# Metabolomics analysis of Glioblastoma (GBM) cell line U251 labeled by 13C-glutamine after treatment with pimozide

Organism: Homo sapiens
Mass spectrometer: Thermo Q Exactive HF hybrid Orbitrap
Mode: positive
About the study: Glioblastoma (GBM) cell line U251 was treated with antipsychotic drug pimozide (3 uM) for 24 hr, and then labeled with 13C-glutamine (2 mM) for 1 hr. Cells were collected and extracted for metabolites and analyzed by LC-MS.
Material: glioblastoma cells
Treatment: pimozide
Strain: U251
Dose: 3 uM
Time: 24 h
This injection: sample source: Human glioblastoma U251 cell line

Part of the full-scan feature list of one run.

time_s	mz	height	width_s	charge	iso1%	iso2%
228	134.106	5.8e5	14	-	-	-
230	419.315	4.1e5	72	-	-	-
230	432.235	2.0e5	36	-	-	-
230	80.948	1.7e5	25	-	-	-
230	279.091	1.7e5	7	-	-	-
233	262.128	4.0e5	11	-	-	-
234	69.070	5.6e5	10	-	-	-
235	133.099	4.9e5	2	-	-	-
236	332.188	4.3e5	12	-	-	-
236	550.411	1.9e5	15	1	37	-
237	144.982	2.9e5	58	-	-	-
241	185.165	4.8e5	16	-	-	-
241	350.120	4.9e5	12	-	-	-
245	405.208	2.1e5	14	-	-	-
247	146.117	1.8e5	12	-	-	-
248	226.045	2.4e5	13	-	-	-
248	260.167	2.4e5	9	-	-	-
249	312.099	7.6e5	19	-	-	-
249	121.064	1.9e5	11	-	-	-
250	175.086	7.5e5	3	-	-	-
250	119.049	1.1e6	11	-	-	-
250	147.044	1.1e6	11	-	-	-
250	310.590	2.8e5	14	-	-	-
251	139.050	8.0e5	5	-	-	-
251	91.054	6.3e5	12	-	-	-
251	124.047	1.7e5	11	-	-	-
252	121.039	7.3e5	5	1	5	-
252	438.269	4.0e5	22	-	-	-
252	613.157	1.3e6	14	1	27	14
252	95.049	5.1e5	12	-	-	-
252	380.227	4.0e5	27	1	27	-
252	480.279	2.0e5	10	-	-	-
252	420.258	1.8e5	18	-	-	-
252	87.100	7.9e5	5	-	-	-
252	318.172	2.6e5	7	-	-	-
252	454.264	7.2e5	10	-	-	-
252	466.264	5.8e5	8	-	-	-
252	640.156	2.8e5	16	-	-	-
252	394.242	2.5e5	15	-	-	-
252	635.139	2.2e5	13	-	-	-
